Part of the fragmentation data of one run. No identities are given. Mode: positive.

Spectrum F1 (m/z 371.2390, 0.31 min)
Peak m/z	147.945	150.065	154.075	164.122	166.150	167.121	185.113	192.052	194.125	195.116	196.116	197.123	210.049	212.138	220.112	220.990	226.038	237.137	238.135	241.941	254.162	255.161	256.169	257.165	261.145	281.005	281.160	369.444
Rel. Int.	2	2	4	3	3	4	2	3	7	82	11	4	8	2	2	2	2	10	2	2	100	12	4	2	3	2	2	4

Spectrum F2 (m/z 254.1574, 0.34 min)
Peak m/z	150.091	154.076	167.119	168.121	193.096	194.129	195.113	196.117
Rel. Int.	3	8	60	8	3	4	100	13

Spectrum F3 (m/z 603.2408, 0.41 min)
Peak m/z	145.047	146.076	160.076	219.113	262.148	263.110	275.129	278.864	279.137	280.119	281.116	282.121	315.039	323.115	338.999	357.143	358.148	359.162	369.140	387.155	387.738	389.174	405.159	423.173	424.179	442.170	567.225	567.286
Rel. Int.	20	21	20	14	11	16	10	11	78	26	24	19	14	13	12	100	44	20	11	12	12	12	47	37	12	14	22	14

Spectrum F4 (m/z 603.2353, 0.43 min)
Peak m/z	164.067	204.058	225.132	230.153	242.116	244.102	244.133	272.105	274.054	277.012	279.090	279.137	290.120	312.173	321.135	356.131	357.146	358.144	369.134	387.154	405.159	406.166	412.703	421.192	423.240	427.752	442.206	568.811
Rel. Int.	10	17	12	14	13	15	11	10	12	17	11	35	11	11	19	12	100	20	11	14	67	13	11	10	15	13	11	12

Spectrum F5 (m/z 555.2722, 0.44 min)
Peak m/z	150.092	164.108	168.107	182.123	194.115	196.136	198.118	210.113	229.168	230.143	231.172	266.123	275.180	307.163	307.191	308.155	309.180	310.175	310.198	311.198	330.141	339.186	356.188	357.204	373.200	375.215	392.193	537.254
Rel. Int.	15	9	8	11	8	16	8	9	7	8	9	9	8	24	9	9	100	7	17	7	7	29	7	19	8	20	12	7

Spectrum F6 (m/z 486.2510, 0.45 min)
Peak m/z	145.050	161.070	166.089	178.087	181.059	183.144	183.165	187.105	198.128	211.145	216.111	226.117	228.170	237.072	244.097	246.129	258.104	258.155	259.095	264.129	277.000	292.115	308.180	310.126	356.139	356.168	373.167	373.209
Rel. Int.	11	12	34	21	17	23	13	11	19	11	10	38	13	14	38	11	16	12	30	46	11	73	11	100	13	14	40	15

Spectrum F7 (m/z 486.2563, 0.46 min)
Peak m/z	161.066	166.090	168.077	178.083	183.150	194.129	198.122	200.158	216.115	226.120	227.106	230.117	241.080	244.098	246.113	258.109	259.095	264.122	264.155	276.118	277.003	292.117	310.129	356.145	365.125	373.182	426.169	468.277
Rel. Int.	11	33	13	20	19	10	21	10	13	37	17	14	15	30	13	32	27	59	12	18	13	55	100	14	13	43	11	13

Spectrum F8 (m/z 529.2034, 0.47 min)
Peak m/z	146.064	156.080	167.070	168.080	183.091	188.069	210.089	218.065	226.095	229.097	230.104	240.101	252.093	258.119	271.113	276.118	276.136	277.154	312.846	313.135	314.097	325.115	332.122	349.137	350.144	438.164	465.259	495.162
Rel. Int.	49	39	17	24	44	45	13	25	13	68	13	14	14	33	17	27	20	14	13	19	15	16	27	100	20	16	15	18

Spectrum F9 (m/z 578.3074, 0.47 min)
Peak m/z	144.957	187.146	239.150	244.132	265.958	277.029	295.114	314.167	416.253	417.220	422.268	437.255	437.313	437.763	438.255	455.261	455.340	455.802	464.265	470.282	477.238	479.253	479.343	479.766	480.260	488.273	505.255	520.930
Rel. Int.	22	21	17	20	18	16	14	14	45	15	21	100	18	48	20	34	14	17	17	28	14	22	18	38	22	16	15	15

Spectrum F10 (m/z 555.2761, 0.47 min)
Peak m/z	150.104	155.082	164.110	178.123	182.116	196.136	210.117	213.130	216.128	225.133	229.156	230.143	231.171	263.184	307.167	308.167	309.181	310.176	339.190	340.198	355.190	357.203	358.228	373.185	374.211	375.216	376.228	517.248
Rel. Int.	8	5	7	4	13	9	4	6	6	4	6	15	8	5	22	7	100	18	22	7	6	12	10	7	6	12	4	6

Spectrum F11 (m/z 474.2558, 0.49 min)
Peak m/z	144.962	145.988	156.100	169.073	169.096	176.106	183.118	183.930	195.137	201.124	202.131	203.067	213.123	227.107	229.116	230.105	232.119	243.030	246.144	247.167	255.135	258.104	262.159	264.091	326.982	364.095	371.658	408.226
Rel. Int.	7	7	13	7	11	7	26	8	10	100	21	11	9	12	47	7	7	7	29	9	8	10	11	11	9	7	9	10

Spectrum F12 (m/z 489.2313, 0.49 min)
Peak m/z	157.088	166.086	188.116	190.091	191.926	212.089	216.102	216.148	226.084	227.061	227.125	229.118	230.137	244.103	246.107	264.122	265.121	276.995	277.914	282.137	292.117	293.118	310.127	311.126	311.160	312.128	323.891	324.079
Rel. Int.	7	33	8	8	7	10	16	7	10	15	7	13	11	27	7	59	8	9	8	9	52	7	100	10	10	9	8	10

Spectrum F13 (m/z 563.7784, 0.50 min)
Peak m/z	155.125	163.061	165.101	171.119	181.132	181.161	183.082	209.133	210.126	244.128	252.882	279.202	281.137	319.680	326.985	332.192	377.223	393.226	396.737	436.025	438.534	455.792	473.750	476.092	491.702	504.257	504.340	526.626
Rel. Int.	11	12	10	14	10	12	16	15	12	100	13	15	10	10	11	12	19	14	10	11	10	10	12	14	10	12	16	11

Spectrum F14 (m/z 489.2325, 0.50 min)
Peak m/z	157.066	166.085	167.046	172.064	178.086	181.065	187.110	199.074	212.099	216.095	226.091	227.070	229.113	230.145	244.098	244.127	245.123	246.107	264.123	276.997	282.128	292.116	293.116	294.157	305.082	310.127	311.126	311.143
Rel. Int.	13	32	9	10	22	10	12	15	16	52	12	13	15	10	47	11	10	10	34	10	11	53	10	11	10	100	15	15

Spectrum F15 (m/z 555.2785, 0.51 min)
Peak m/z	145.051	150.093	164.112	182.119	196.140	210.119	216.120	229.152	230.143	231.173	258.134	263.168	276.150	307.165	308.161	309.180	310.196	311.193	321.172	337.197	339.187	340.198	355.183	356.194	357.200	373.215	375.210	392.186
Rel. Int.	6	24	15	29	7	11	14	11	6	7	6	7	6	24	12	100	18	9	6	6	25	11	6	6	25	9	11	9

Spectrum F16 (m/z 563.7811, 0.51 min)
Peak m/z	145.051	147.073	147.096	152.076	153.105	158.088	211.844	227.097	229.136	230.152	244.131	245.142	246.129	254.159	260.874	278.148	304.958	310.023	322.169	354.142	354.296	373.922	376.243	401.227	444.216	467.270	474.319	546.283
Rel. Int.	17	14	14	14	14	12	13	20	17	15	100	12	16	13	11	13	11	12	11	12	12	10	21	10	10	15	10	11

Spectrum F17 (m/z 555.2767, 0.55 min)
Peak m/z	150.093	159.092	164.108	180.104	182.120	196.139	198.110	210.112	215.150	216.126	230.137	231.169	240.122	258.136	263.177	307.173	308.168	309.180	310.184	311.188	321.178	339.194	340.194	355.182	357.204	358.204	375.210	378.177
Rel. Int.	17	6	4	5	21	3	5	10	4	12	4	13	3	4	3	9	4	100	21	4	6	20	6	4	21	6	17	5

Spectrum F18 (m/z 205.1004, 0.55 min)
Peak m/z	145.082	146.065	147.058	152.996	155.056	156.064	157.093	158.990	159.095	160.096	161.008	168.070	170.069	183.957	188.067	192.941
Rel. Int.	15	100	14	8	7	11	12	9	26	6	5	10	9	9	9	10

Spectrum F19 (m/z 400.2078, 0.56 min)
Peak m/z	147.078	166.092	169.105	176.120	183.107	191.091	207.131	211.123	223.152	227.106	228.147	229.105	229.155	235.113	236.115	244.128	244.164	261.121	286.166	299.209	300.160	304.148	339.855	344.188	345.915	346.661	374.726	396.253
Rel. Int.	29	16	12	9	13	9	15	55	13	19	14	12	14	19	9	100	15	12	14	34	13	9	13	11	11	9	11	13

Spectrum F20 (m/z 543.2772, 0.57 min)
Peak m/z	148.059	173.138	187.085	197.127	198.129	226.116	244.133	258.108	259.105	261.141	274.967	276.116	279.951	283.110	297.153	320.119	324.197	326.866	343.381	356.145	356.186	357.165	373.172	373.251	374.162	410.455	450.235	472.765
Rel. Int.	8	10	8	7	21	100	11	41	27	9	8	39	12	7	20	8	11	8	8	30	10	8	80	8	17	7	7	11

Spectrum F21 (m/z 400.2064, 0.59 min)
Peak m/z	147.079	166.087	183.120	207.126	211.122	227.100	228.150	233.155	235.116	244.130	253.118	261.123	269.145	279.142	286.155	299.205	300.161	316.198	320.181	328.147	339.180	345.184	360.182	363.195	365.201	390.204	394.706	400.202
Rel. Int.	50	49	13	46	22	16	21	11	20	100	42	16	25	20	34	43	26	12	11	12	22	38	12	11	23	17	12	15

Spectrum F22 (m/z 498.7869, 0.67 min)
Peak m/z	155.094	162.105	176.896	183.149	198.128	211.113	229.126	230.114	230.167	231.126	231.148	238.151	254.157	327.200	365.227	390.396	391.867	400.159	408.221	412.973	425.992	444.478	446.803	464.321	465.240	486.985	497.193	497.281
Rel. Int.	20	22	9	13	10	9	9	100	10	19	12	11	12	10	10	10	10	12	11	9	9	10	10	11	12	11	9	23

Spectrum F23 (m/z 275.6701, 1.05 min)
Peak m/z	148.999	149.957	151.122	151.974	152.044	152.999	156.999	159.020	169.110	170.913	175.001	176.055	177.021	180.838	185.101	185.138	187.008	189.023	197.124	205.009	205.027	219.027	228.133	233.129	239.153	250.138	256.192	261.126
Rel. Int.	16	15	12	15	20	14	24	19	12	12	24	15	14	14	55	14	25	19	14	33	36	41	18	30	100	22	23	14

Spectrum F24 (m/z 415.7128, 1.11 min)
Peak m/z	154.970	155.090	183.140	201.108	209.885	215.831	219.073	226.971	227.111	227.912	230.956	250.018	250.950	251.968	253.148	255.104	263.856	272.138	277.916	290.925	315.173	322.192	339.209	353.182	375.180	376.188	403.182	404.173
Rel. Int.	12	13	20	14	12	14	16	13	27	13	12	15	15	13	14	25	12	100	13	16	46	15	15	13	26	18	22	30

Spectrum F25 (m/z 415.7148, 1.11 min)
Peak m/z	145.084	155.084	157.108	172.872	200.152	201.091	202.089	212.104	213.089	218.871	227.125	231.055	251.051	255.107	259.914	272.137	273.145	274.890	296.185	298.120	303.692	315.185	336.196	359.173	359.207	375.180	386.157	403.170
Rel. Int.	10	14	14	12	17	15	15	15	25	11	12	11	10	27	11	100	29	10	10	10	11	64	14	14	15	58	11	47

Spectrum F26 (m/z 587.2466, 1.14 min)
Peak m/z	155.060	183.108	197.108	198.103	218.154	226.108	231.118	241.117	244.092	261.901	263.132	264.127	271.756	341.146	341.197	342.150	353.152	354.948	355.057	366.256	371.148	382.196	389.166	390.175	395.908	407.193	428.211	551.246
Rel. Int.	12	11	11	11	11	12	11	12	10	12	30	23	12	100	27	37	12	10	11	14	19	10	27	16	17	16	12	17

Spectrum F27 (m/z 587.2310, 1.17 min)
Peak m/z	145.047	156.083	170.100	200.104	228.102	230.110	247.121	263.134	264.127	339.411	341.150	341.218	342.156	353.159	353.962	360.400	371.159	383.362	389.170	390.179	390.204	407.183	408.187	421.227	426.178	471.145	551.225	569.230
Rel. Int.	11	6	7	6	7	11	7	33	16	7	100	6	26	13	6	7	18	6	25	7	8	22	9	6	8	6	20	10

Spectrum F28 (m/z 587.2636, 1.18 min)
Peak m/z	162.081	179.118	198.098	228.097	230.114	231.122	244.099	246.117	247.122	247.154	263.137	264.123	275.139	293.700	305.147	341.150	342.161	342.206	371.171	389.167	390.170	407.179	408.183	408.208	426.175	551.228	552.214	569.240
Rel. Int.	5	7	8	6	5	6	5	10	9	4	29	10	4	5	5	100	25	7	13	39	13	17	7	6	13	9	5	6

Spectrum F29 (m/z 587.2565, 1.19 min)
Peak m/z	145.049	162.094	183.063	198.097	203.141	244.097	246.159	247.115	263.136	264.121	341.150	342.152	353.141	355.677	366.927	371.164	371.213	389.168	390.168	391.181	407.180	408.185	426.167	551.221	551.246	552.217	569.227	570.234
Rel. Int.	7	6	5	8	4	5	5	6	20	20	100	16	10	5	5	16	5	27	6	5	24	4	6	13	13	7	6	4

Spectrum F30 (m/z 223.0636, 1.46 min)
Peak m/z	145.992	148.089	149.042	149.882	150.972	151.025	152.025	153.020	159.974	162.969	164.995	169.039	173.986	176.993	179.976	190.060	190.999	191.085	192.001	192.996	194.006	196.974	199.999	206.818	207.031	209.014	210.016	211.003
Rel. Int.	22	8	10	10	16	28	12	10	9	19	13	9	10	12	14	13	100	9	24	11	10	10	12	11	53	82	25	28

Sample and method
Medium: 10% cheese curd agar
Run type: medium control
Extract: acetonitrile
Method: Bruker compact qTOF, 90% methanol
Study: 20200311 Pseudomonas psychrophila sp JB418 MS2
